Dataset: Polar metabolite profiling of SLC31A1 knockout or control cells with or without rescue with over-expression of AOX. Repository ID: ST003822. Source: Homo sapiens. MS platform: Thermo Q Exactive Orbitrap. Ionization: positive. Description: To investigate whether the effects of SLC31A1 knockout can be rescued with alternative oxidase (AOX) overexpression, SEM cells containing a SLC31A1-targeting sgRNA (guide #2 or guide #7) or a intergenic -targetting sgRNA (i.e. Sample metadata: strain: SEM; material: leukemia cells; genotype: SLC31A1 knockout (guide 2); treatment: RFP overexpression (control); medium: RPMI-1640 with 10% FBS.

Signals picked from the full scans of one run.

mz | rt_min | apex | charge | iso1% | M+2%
234.917 | 17.91 | 1.1e8 | - | - | -
274.910 | 17.91 | 9.7e7 | 1 | 2 | 1
340.880 | 17.91 | 5.3e7 | 1 | 4 | 2
168.946 | 17.91 | 3.8e7 | - | - | -
380.873 | 17.91 | 3.3e7 | 1 | 4 | 2
446.845 | 17.91 | 2.1e7 | 1 | 5 | 3
318.899 | 17.91 | 1.4e7 | - | - | -
486.838 | 17.91 | 1.1e7 | 1 | 5 | -
552.811 | 17.91 | 9.8e6 | 1 | 6 | 3
508.846 | 17.91 | 5.2e6 | - | - | -
592.827 | 17.91 | 4.7e6 | 1 | 10 | -
314.902 | 17.91 | 4.5e6 | - | - | -
252.928 | 17.91 | 4.1e6 | 1 | 3 | -
530.829 | 17.91 | 4.1e6 | - | - | -
658.771 | 17.91 | 3.2e6 | - | - | -
698.787 | 17.91 | 3.0e6 | 1 | 11 | 8
906.771 | 17.91 | 2.6e6 | 1 | 17 | -
822.789 | 17.91 | 2.4e6 | - | - | -
782.768 | 17.91 | 1.7e6 | 1 | 11 | -
928.755 | 17.91 | 1.5e6 | 1 | 13 | -
804.753 | 17.91 | 1.4e6 | - | - | -
764.730 | 17.91 | 1.4e6 | - | - | -
236.922 | 17.91 | 1.4e6 | - | - | -
780.796 | 17.91 | 9.4e5 | - | - | -
842.793 | 17.91 | 6.7e5 | - | - | -
954.678 | 17.91 | 6.6e5 | - | - | -
950.731 | 17.91 | 6.2e5 | - | - | -
910.717 | 17.91 | 6.0e5 | - | - | -
605.790 | 17.91 | 5.8e5 | - | - | -
687.795 | 17.91 | 5.6e5 | - | - | -
645.807 | 17.91 | 5.3e5 | - | - | -
643.834 | 17.91 | 5.2e5 | - | - | -
634.815 | 17.91 | 5.2e5 | - | - | -
959.750 | 17.91 | 4.8e5 | - | - | -
541.819 | 17.91 | 4.7e5 | - | - | -
398.883 | 17.91 | 4.5e5 | - | - | -
402.881 | 17.94 | 1.0e7 | 1 | 6 | -
424.863 | 17.94 | 9.7e6 | 1 | 5 | 2
208.938 | 17.94 | 7.3e6 | - | - | -
486.864 | 17.94 | 6.2e6 | 1 | 8 | 4
570.844 | 17.94 | 5.3e6 | 1 | 8 | 6
654.826 | 17.94 | 4.4e6 | - | - | -
676.804 | 17.94 | 4.1e6 | 1 | 8 | 5
614.806 | 17.94 | 3.6e6 | 1 | 10 | -
716.824 | 17.94 | 3.6e6 | - | - | -
592.801 | 17.94 | 3.4e6 | 1 | 8 | 9
212.936 | 17.94 | 3.0e6 | - | - | -
720.770 | 17.94 | 2.0e6 | 1 | 7 | -
420.866 | 17.94 | 1.8e6 | - | - | -
760.785 | 17.94 | 1.4e6 | - | - | -
826.735 | 17.94 | 9.1e5 | - | - | -
698.760 | 17.94 | 8.6e5 | - | - | -
811.798 | 17.94 | 7.4e5 | - | - | -
833.780 | 17.94 | 6.9e5 | - | - | -
937.773 | 17.94 | 6.5e5 | 1 | 16 | -
316.919 | 17.94 | 5.6e5 | - | - | -
105.042 | 17.94 | 5.4e5 | - | - | -
209.973 | 17.94 | 5.3e5 | - | - | -
948.758 | 17.94 | 4.5e5 | - | - | -
464.881 | 17.96 | 5.9e6 | 1 | 7 | 3
526.883 | 17.96 | 4.5e6 | 1 | 9 | -
636.788 | 17.96 | 3.5e6 | 1 | 7 | 5
274.935 | 17.96 | 1.1e6 | - | - | -
128.993 | 17.96 | 9.2e5 | - | - | -
742.753 | 17.96 | 8.5e5 | - | - | -
685.823 | 17.96 | 8.0e5 | - | - | -
749.794 | 17.96 | 7.5e5 | - | - | -
864.777 | 17.96 | 7.4e5 | 1 | 26 | -
707.806 | 17.96 | 6.9e5 | - | - | -
665.818 | 17.96 | 6.3e5 | - | - | -
612.833 | 17.96 | 5.3e5 | - | - | -
802.777 | 17.96 | 5.2e5 | - | - | -
674.831 | 17.96 | 4.5e5 | - | - | -
128.957 | 17.99 | 2.2e6 | - | - | -
128.915 | 17.99 | 1.0e6 | - | - | -
844.767 | 17.99 | 9.5e5 | - | - | -
895.779 | 17.99 | 6.6e5 | - | - | -
917.762 | 17.99 | 5.5e5 | - | - | -
581.836 | 17.99 | 5.5e5 | - | - | -
235.921 | 18.01 | 2.7e6 | - | - | -
694.841 | 18.01 | 1.7e6 | 1 | 13 | -
968.769 | 18.01 | 1.6e6 | 1 | 22 | -
990.753 | 18.01 | 1.2e6 | - | - | -
727.816 | 18.01 | 8.8e5 | 1 | 14 | -
853.786 | 18.01 | 8.6e5 | - | - | -
696.814 | 18.01 | 8.5e5 | - | - | -
274.926 | 18.01 | 6.8e5 | - | - | -
442.899 | 18.01 | 5.7e5 | - | - | -
128.961 | 18.01 | 5.5e5 | - | - | -
234.927 | 18.01 | 5.1e5 | - | - | -
875.768 | 18.01 | 5.0e5 | - | - | -
884.788 | 18.04 | 2.0e6 | - | - | -
358.917 | 18.04 | 1.0e6 | - | - | -
128.947 | 18.04 | 9.3e5 | - | - | -
655.829 | 18.04 | 5.4e5 | - | - | -
169.949 | 18.04 | 5.0e5 | - | - | -
82.026 | 18.06 | 4.4e5 | - | - | -
502.812 | 18.26 | 7.0e5 | - | - | -
568.781 | 18.26 | 5.1e5 | - | - | -
480.856 | 18.26 | 4.7e5 | - | - | -
